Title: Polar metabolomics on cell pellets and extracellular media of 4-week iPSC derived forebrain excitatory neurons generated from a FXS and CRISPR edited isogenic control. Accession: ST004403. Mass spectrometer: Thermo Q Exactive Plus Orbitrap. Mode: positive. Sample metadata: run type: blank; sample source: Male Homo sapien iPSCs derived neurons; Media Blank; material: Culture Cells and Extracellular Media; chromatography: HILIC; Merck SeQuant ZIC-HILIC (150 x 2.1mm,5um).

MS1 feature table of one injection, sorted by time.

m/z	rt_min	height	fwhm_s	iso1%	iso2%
691.252	2.23	4.0e5	23	-	-
508.100	2.23	3.8e5	7	-	-
283.058	2.23	3.6e5	18	-	-
470.219	2.23	3.6e5	7	-	-
681.230	2.23	3.0e5	10	-	-
372.259	2.26	4.6e5	8	-	-
416.285	2.26	4.2e5	7	-	-
123.081	2.26	3.3e5	14	-	-
97.065	2.26	1.6e5	14	-	-
564.359	2.28	2.0e5	7	-	-
121.101	2.28	1.1e5	13	-	-
360.201	2.30	8.4e5	8	15	-
476.306	2.30	4.3e5	10	-	-
222.099	2.30	3.5e5	36	-	-
272.258	2.30	2.5e5	7	-	-
328.233	2.30	2.2e5	7	-	-
402.270	2.30	2.1e5	7	-	-
353.048	2.30	1.9e5	7	-	-
95.086	2.30	1.7e5	16	-	-
228.086	2.30	1.6e5	17	-	-
163.075	2.30	1.6e5	86	-	-
533.152	2.30	1.4e5	7	-	-
400.244	2.30	1.3e5	28	-	-
155.107	2.30	1.2e5	16	-	-
141.091	2.30	1.2e5	7	-	-
169.086	2.30	1.1e5	7	-	-
101.060	2.30	9.3e4	7	-	-
209.138	2.33	4.7e5	9	-	-
358.243	2.33	3.9e5	9	-	-
236.128	2.33	2.7e5	9	-	-
271.178	2.33	2.6e5	11	-	-
520.334	2.33	2.6e5	8	-	-
486.139	2.33	1.8e5	7	-	-
514.108	2.33	1.6e5	7	-	-
105.045	2.33	1.5e5	47	-	-
161.096	2.33	1.0e5	24	-	-
107.086	2.33	7.2e4	9	-	-
112.112	2.33	6.7e4	7	-	-
442.112	2.35	5.8e5	10	-	-
432.280	2.35	5.1e5	9	20	-
228.196	2.35	3.8e5	10	-	-
193.144	2.35	2.9e5	13	-	-
119.086	2.35	2.8e5	14	-	-
109.102	2.35	2.7e5	17	-	-
983.243	2.35	2.7e5	7	-	-
289.249	2.35	2.6e5	7	-	-
778.284	2.35	2.6e5	6	40	-
198.185	2.35	2.4e5	9	-	-
297.191	2.35	2.0e5	10	-	-
277.199	2.35	1.9e5	146	-	-
180.175	2.35	1.7e5	6	-	-
202.144	2.35	1.7e5	11	-	-
301.285	2.35	1.4e5	7	-	-
266.173	2.35	1.3e5	7	-	-
115.051	2.35	1.2e5	146	-	-
713.233	2.35	1.0e5	6	-	-
122.097	2.35	9.8e4	53	-	-
208.170	2.35	8.9e4	9	-	-
240.123	2.37	8.8e5	11	11	-
388.254	2.37	6.0e5	9	-	-
417.154	2.37	4.2e5	7	-	-
165.031	2.37	3.9e5	10	-	-
434.181	2.37	3.3e5	7	-	-
240.232	2.37	3.1e5	9	-	-
314.217	2.37	3.0e5	9	-	-
172.133	2.37	2.9e5	90	-	-
149.023	2.37	2.8e5	154	-	-
358.186	2.37	2.5e5	9	-	-
171.186	2.37	1.9e5	26	-	-
190.090	2.37	1.8e5	6	-	-
206.058	2.37	1.4e5	9	-	-
211.181	2.37	1.2e5	41	-	-
190.032	2.37	1.2e5	9	-	-
313.176	2.37	1.0e5	28	-	-
152.057	2.37	9.5e4	50	-	-
708.242	2.40	5.8e5	6	-	-
331.130	2.40	4.8e5	9	-	-
462.212	2.40	3.8e5	9	25	-
204.088	2.40	3.7e5	60	-	-
869.237	2.40	2.5e5	7	-	-
220.083	2.40	2.1e5	30	-	-
179.118	2.40	1.6e5	10	-	-
354.205	2.40	1.4e5	7	-	-
239.106	2.40	1.4e5	6	-	-
224.074	2.40	1.4e5	7	-	-
347.104	2.40	1.3e5	7	-	-
182.058	2.40	1.1e5	6	-	-
265.112	2.40	1.1e5	23	-	-
383.217	2.40	8.4e4	11	-	-
611.189	2.42	5.5e5	9	-	-
621.210	2.42	4.2e5	9	-	-
237.196	2.42	2.4e5	60	-	-
327.201	2.42	2.3e5	7	-	-
891.219	2.42	1.7e5	7	-	-
187.144	2.42	1.5e5	17	-	-
200.128	2.42	1.5e5	13	-	-
253.165	2.42	1.3e5	7	-	-
278.123	2.42	1.2e5	6	-	-
275.139	2.45	6.0e5	7	-	-
212.164	2.45	4.1e5	9	-	-
